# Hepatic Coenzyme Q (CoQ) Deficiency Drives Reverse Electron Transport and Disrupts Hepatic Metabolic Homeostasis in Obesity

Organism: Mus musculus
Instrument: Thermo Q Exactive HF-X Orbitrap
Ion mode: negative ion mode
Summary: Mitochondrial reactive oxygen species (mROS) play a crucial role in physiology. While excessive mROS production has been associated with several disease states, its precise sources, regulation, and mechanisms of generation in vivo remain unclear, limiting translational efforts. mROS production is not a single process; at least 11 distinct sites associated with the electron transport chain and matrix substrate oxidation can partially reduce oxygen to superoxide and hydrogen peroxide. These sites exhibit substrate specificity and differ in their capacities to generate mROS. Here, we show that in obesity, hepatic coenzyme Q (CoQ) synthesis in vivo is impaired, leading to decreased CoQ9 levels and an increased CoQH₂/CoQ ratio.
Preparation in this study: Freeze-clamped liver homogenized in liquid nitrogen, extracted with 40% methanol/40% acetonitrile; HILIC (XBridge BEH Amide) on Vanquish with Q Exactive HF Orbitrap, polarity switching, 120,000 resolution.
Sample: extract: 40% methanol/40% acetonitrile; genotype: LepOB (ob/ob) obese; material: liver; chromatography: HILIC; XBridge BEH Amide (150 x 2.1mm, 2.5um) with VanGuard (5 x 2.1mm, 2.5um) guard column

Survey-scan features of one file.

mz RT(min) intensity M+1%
147.947 4.55 3.6e5 -
155.002 4.59 5.5e5 -
101.061 4.59 2.8e5 6
103.957 4.59 2.1e5 -
134.865 4.61 4.9e6 -
73.029 4.61 1.0e6 -
119.017 4.61 5.1e5 -
76.970 4.61 2.1e5 -
116.929 4.67 4.6e5 -
134.865 4.69 4.4e6 -
172.958 4.69 1.0e6 -
194.906 4.69 2.6e5 -
154.947 4.79 2.5e5 -
126.011 4.81 2.8e5 -
136.863 4.83 1.4e6 -
123.982 4.83 3.0e5 -
98.972 4.85 3.5e5 -
174.954 4.85 2.7e5 -
155.874 4.85 2.4e5 -
148.044 4.85 2.1e5 -
297.973 4.87 8.8e5 -
375.950 4.87 2.8e5 15
299.968 4.87 2.4e5 -
134.865 4.93 5.5e6 -
121.030 4.93 2.0e5 -
124.033 4.96 2.8e5 -
271.004 4.98 2.9e6 4
124.007 5.00 6.9e7 2
125.899 5.00 2.3e5 -
79.957 5.02 1.3e6 -
126.011 5.06 4.7e5 -
89.024 5.06 4.2e5 -
124.083 5.06 2.1e5 -
135.030 5.08 4.1e5 -
206.010 5.10 1.1e6 -
125.004 5.10 2.6e5 -
521.033 5.10 2.1e5 -
249.022 5.13 2.3e6 5
123.982 5.13 2.9e5 -
124.033 5.13 2.5e5 -
346.990 5.13 2.0e5 -
281.997 5.15 6.6e5 -
125.007 5.15 6.4e5 -
124.033 5.15 2.9e5 -
135.030 5.19 7.0e5 6
94.981 5.21 9.5e5 -
172.958 5.23 1.1e6 -
154.947 5.23 2.7e5 -
180.067 5.25 4.1e5 10
142.020 5.30 5.9e5 2
218.006 5.30 5.7e5 -
98.972 5.30 5.5e5 -
201.026 5.30 2.7e5 -
381.009 5.30 2.2e5 -
116.929 5.32 7.1e5 -
194.906 5.32 4.2e5 -
232.764 5.32 2.8e5 -
99.006 5.32 2.1e5 -
116.072 5.43 3.1e6 5
136.863 5.43 2.7e6 -
296.135 5.43 5.6e5 11
158.910 5.43 2.9e5 -
198.075 5.43 2.4e5 -
134.866 5.45 8.1e6 -
132.868 5.45 7.2e6 -
156.912 5.45 1.0e6 -
96.976 5.45 6.5e5 -
112.923 5.45 5.1e5 -
264.072 5.45 3.3e5 -
138.860 5.45 3.3e5 -
181.072 5.45 2.9e5 -
114.921 5.45 2.4e5 -
217.003 5.47 9.0e6 -
215.033 5.47 5.0e6 6
187.072 5.47 1.8e6 7
299.006 5.47 7.6e5 8
242.052 5.47 5.1e5 7
514.673 5.47 3.7e5 -
95.014 5.47 2.6e5 8
98.972 5.51 3.1e5 -
321.080 5.51 2.3e5 11
179.056 5.54 2.0e7 7
89.024 5.54 6.0e6 3
113.024 5.54 5.0e6 5
239.077 5.54 3.5e6 8
161.046 5.54 3.2e6 6
71.014 5.54 3.1e6 -
101.024 5.54 2.9e6 4
119.035 5.54 2.8e6 4
143.035 5.54 2.2e6 6
359.120 5.54 1.9e6 13
131.035 5.54 8.5e5 4
85.029 5.54 7.1e5 -
87.009 5.54 6.8e5 -
149.046 5.54 6.1e5 -
223.020 5.54 4.3e5 -
223.798 5.54 3.5e5 -
95.014 5.54 3.4e5 6
221.801 5.54 3.0e5 -
401.076 5.54 2.2e5 -
367.105 5.56 1.6e6 13
366.109 5.56 3.8e5 -
135.030 5.58 3.3e6 4
73.029 5.58 7.9e5 -
134.865 5.60 8.0e6 -
234.762 5.60 2.1e5 -
114.056 5.65 4.8e5 5
123.902 5.67 9.5e5 -
98.972 5.69 1.1e6 -
172.958 5.69 8.5e5 -
94.981 5.69 7.9e5 -
125.018 5.69 5.8e5 -
116.929 5.72 7.5e5 -
99.006 5.74 2.7e5 -
194.906 5.78 4.4e5 -
134.866 5.80 7.0e6 -
132.868 5.80 6.5e6 -
136.863 5.80 2.4e6 -
174.993 5.80 5.3e5 -
138.860 5.80 3.0e5 -
223.798 5.83 4.6e5 8
221.801 5.83 3.6e5 -
156.912 5.83 3.1e5 -
238.994 5.89 7.7e5 6
156.991 5.91 7.9e7 5
352.945 5.91 9.5e6 8
450.922 5.91 5.3e6 10
254.968 5.91 4.4e6 7
548.899 5.91 2.2e6 13
336.971 5.91 1.2e6 10
646.876 5.91 1.0e6 -
434.948 5.91 9.8e5 10
314.980 5.91 6.8e5 9
408.911 5.91 6.4e5 8
310.934 5.91 5.7e5 -
532.925 5.91 4.8e5 13
412.957 5.91 4.7e5 12
648.874 5.91 4.5e5 -
744.854 5.91 4.2e5 -
510.934 5.91 3.1e5 15
506.888 5.91 2.8e5 -
630.902 5.91 2.5e5 -
686.813 5.91 2.3e5 15
119.017 5.96 9.6e5 -
179.038 5.96 3.7e5 -
136.967 5.96 2.0e5 -
158.910 5.98 3.1e5 -
103.957 5.98 2.3e5 -
114.921 5.98 2.0e5 -
135.030 6.00 2.1e6 4
123.902 6.00 5.5e5 -
125.900 6.02 2.4e5 -
134.866 6.05 7.4e6 -
132.868 6.05 6.7e6 -
136.863 6.05 2.5e6 -
138.860 6.05 3.1e5 -
221.801 6.05 2.4e5 -
230.766 6.07 3.0e5 -
94.981 6.14 7.8e5 -
247.843 6.14 3.9e5 -
223.799 6.14 2.5e5 -
172.958 6.16 8.2e5 -
116.929 6.16 4.9e5 -
230.766 6.16 3.9e5 -
245.845 6.16 3.5e5 -
108.013 6.16 3.1e5 -
194.906 6.16 2.7e5 -
88.040 6.20 3.0e5 -
98.972 6.23 9.5e5 -
232.764 6.23 6.6e5 -
234.762 6.23 4.3e5 -
96.976 6.25 4.6e5 -
156.912 6.27 1.7e6 -
245.043 6.29 1.3e6 5
141.017 6.31 1.1e8 5
305.023 6.31 1.2e7 8
223.020 6.31 1.1e7 7
387.026 6.31 7.5e6 10
469.029 6.31 3.4e6 -
119.017 6.31 2.5e6 3
180.957 6.31 1.9e6 4
551.032 6.31 1.6e6 -
299.006 6.31 1.1e6 10
99.006 6.31 9.4e5 2
179.038 6.31 9.3e5 -
181.010 6.31 7.6e5 5
345.016 6.31 6.2e5 12
136.967 6.31 6.0e5 -
381.009 6.31 5.2e5 11
263.012 6.31 5.2e5 -
127.001 6.31 3.8e5 -
427.019 6.31 3.3e5 -
463.012 6.31 2.6e5 -
410.987 6.31 2.4e5 -
92.977 6.31 2.1e5 -
574.994 6.31 2.1e5 -
147.947 6.33 4.2e5 -
103.957 6.33 2.7e5 -
149.945 6.33 2.5e5 -
196.994 6.33 2.3e5 -
156.912 6.35 1.9e6 3
112.923 6.35 1.1e6 -
123.902 6.35 6.3e5 -
89.024 6.35 6.0e5 -
114.921 6.35 4.8e5 -
185.939 6.35 4.4e5 -
116.929 6.35 3.7e5 -
114.920 6.35 3.3e5 -
160.908 6.35 3.0e5 -
140.986 6.35 2.0e5 -
134.866 6.37 1.1e7 -
132.868 6.37 1.0e7 -
172.958 6.37 1.1e6 -
96.976 6.37 8.4e5 -
138.860 6.37 4.6e5 -
154.948 6.37 2.7e5 -
136.863 6.39 3.7e6 -
88.040 6.39 2.0e6 3
170.044 6.39 6.6e5 6
221.801 6.41 2.9e5 -
119.017 6.41 2.5e5 -
232.764 6.43 2.6e6 -
234.762 6.43 1.8e6 -
230.766 6.43 1.4e6 -
220.119 6.43 5.2e5 11
236.759 6.43 5.0e5 -
146.082 6.43 2.6e5 7
135.030 6.43 2.3e5 5
269.889 6.46 2.6e5 8
245.043 6.48 8.4e5 -
194.906 6.69 2.5e5 -
165.041 6.76 9.5e5 5
116.929 6.78 4.7e5 -
204.971 6.78 2.8e5 -
195.051 6.82 3.5e7 7
292.950 6.82 2.1e5 -
341.109 6.86 1.7e6 12
401.130 6.86 1.1e6 16
537.167 6.86 8.6e5 18
286.060 6.86 5.5e5 7
123.902 6.89 3.2e5 -
134.865 6.93 4.0e6 -
204.971 6.93 2.5e5 -
74.025 6.98 1.0e6 2
156.028 6.98 3.2e5 -
179.945 6.98 2.2e5 -
246.981 6.98 2.2e5 -
156.943 6.98 2.0e5 -
180.941 7.00 1.2e6 -
193.036 7.00 2.5e5 -
114.902 7.00 2.3e5 -
296.937 7.06 3.2e5 -
122.970 7.06 2.7e5 -
240.908 7.13 9.4e5 -
318.885 7.13 5.3e5 19
178.945 7.15 2.4e6 -
176.949 7.15 1.8e6 -
238.912 7.15 1.8e6 -
236.916 7.15 1.4e6 -
96.976 7.15 5.7e5 -
112.923 7.15 4.9e5 -
234.920 7.15 4.3e5 -
204.971 7.15 3.2e5 -
114.902 7.15 2.8e5 -
316.889 7.15 2.6e5 -
239.911 7.15 2.3e5 -
294.942 7.15 2.1e5 -
134.866 7.17 4.7e6 -
232.764 7.17 2.3e6 -
234.762 7.17 1.4e6 -
230.766 7.17 1.2e6 -
118.051 7.17 7.6e5 5
236.759 7.17 4.1e5 -
181.010 7.17 3.6e5 -
89.024 7.17 3.2e5 -
174.954 7.17 2.9e5 -
147.947 7.17 2.5e5 -
99.007 7.22 3.3e5 -
123.902 7.24 2.9e5 -
145.062 7.26 4.8e7 6
313.113 7.26 3.6e6 10
127.051 7.26 2.6e6 6
167.044 7.26 1.2e6 5
227.065 7.26 1.2e6 8
245.845 7.26 8.5e5 -
481.164 7.26 4.2e5 18
146.059 7.26 3.6e5 9
89.024 7.26 3.3e5 -
291.131 7.26 3.1e5 12
335.095 7.26 2.7e5 15
323.018 7.26 2.6e5 -
303.051 7.26 2.4e5 -
128.035 7.28 1.3e6 6
122.970 7.28 4.4e5 -
161.046 7.30 4.4e5 6
115.004 7.32 1.3e6 5
247.843 7.35 9.1e5 -
249.047 7.35 3.6e5 -
242.960 7.35 2.7e5 -
319.027 7.35 2.4e5 -
138.860 7.35 2.4e5 -
230.766 7.38 1.3e6 -
158.910 7.38 3.0e5 -
134.866 7.42 5.7e6 -
132.868 7.42 5.3e6 -
98.972 7.42 3.0e6 -
136.863 7.42 1.5e6 -
112.923 7.42 5.2e5 -
249.841 7.42 3.1e5 -
114.902 7.42 2.6e5 -
101.061 7.42 2.3e5 -
123.902 7.44 3.4e5 -
269.889 7.44 3.2e5 -
117.019 7.44 3.0e5 -
223.799 7.44 2.9e5 -
271.888 7.44 2.8e5 8
402.165 7.44 2.6e5 17
316.117 7.47 6.0e6 10
242.080 7.47 1.8e6 6
171.007 7.47 3.9e5 -
318.096 7.47 3.0e5 14
135.030 7.55 2.7e5 5
154.947 7.55 2.3e5 -
104.035 7.59 1.7e6 3
194.906 7.59 3.0e5 -
154.947 7.66 2.9e5 -
181.010 7.68 3.5e5 -
174.954 7.68 3.1e5 -
204.971 7.68 2.9e5 -
76.970 7.68 2.4e5 -
194.906 7.70 4.5e5 -
147.947 7.70 2.9e5 -
113.024 7.70 2.4e5 -
296.937 7.70 2.0e5 -
234.920 7.75 3.6e5 -
214.049 7.77 5.8e6 5
186.104 7.77 1.2e6 -
131.035 7.77 4.8e5 5
119.017 7.77 3.7e5 -
296.052 7.77 3.1e5 -
101.061 7.77 2.3e5 -
236.031 7.77 2.1e5 -
193.035 7.79 1.1e7 7
134.866 7.79 2.8e6 -
113.024 7.79 3.6e5 6
188.057 7.81 2.6e6 7
133.014 7.81 2.7e5 -
117.019 7.90 5.7e6 4
73.029 7.90 1.0e6 3
179.056 7.93 4.1e6 6
239.077 7.93 1.9e6 8
204.971 7.93 2.8e5 -
161.046 7.93 2.3e5 -
101.061 7.93 2.2e5 -
146.046 7.97 7.9e5 4
174.088 8.01 5.6e5 7
131.083 8.01 4.5e5 4
131.046 8.01 3.6e5 -
154.947 8.01 3.1e5 -
147.030 8.06 1.7e6 5
129.019 8.06 3.3e5 5
76.970 8.06 2.3e5 -
136.863 8.08 4.3e5 -
204.971 8.08 2.9e5 -
181.010 8.10 3.2e5 -
182.010 8.17 3.0e5 7
138.020 8.17 2.8e5 8
194.906 8.21 8.0e5 -
143.916 8.21 2.1e5 -
146.046 8.27 3.1e7 6
128.035 8.27 2.5e6 5
102.056 8.27 2.2e6 5
168.028 8.27 1.3e6 4
315.081 8.27 6.1e5 -
337.063 8.27 3.7e5 -
244.014 8.27 3.5e5 6
136.863 8.29 7.9e5 -
250.031 8.29 5.7e5 7
228.049 8.29 3.2e5 -
180.957 8.29 2.9e5 -
359.045 8.29 2.8e5 -
134.865 8.32 2.7e6 -
664.117 8.32 3.0e5 -
142.020 8.36 4.7e5 -
96.977 8.36 3.2e5 -
299.006 8.38 3.0e5 18
133.014 8.40 6.2e7 5
115.004 8.40 5.0e6 4
89.024 8.40 1.1e6 3
230.913 8.40 3.0e5 -
236.999 8.40 2.3e5 -
71.014 8.40 2.1e5 -
123.902 8.42 3.2e5 -
142.020 8.44 4.4e5 -
204.971 8.44 2.5e5 -
160.062 8.55 2.0e5 -
132.030 8.59 2.3e6 4
88.040 8.59 2.3e5 -
134.866 8.61 1.9e6 -
136.863 8.61 4.7e5 -
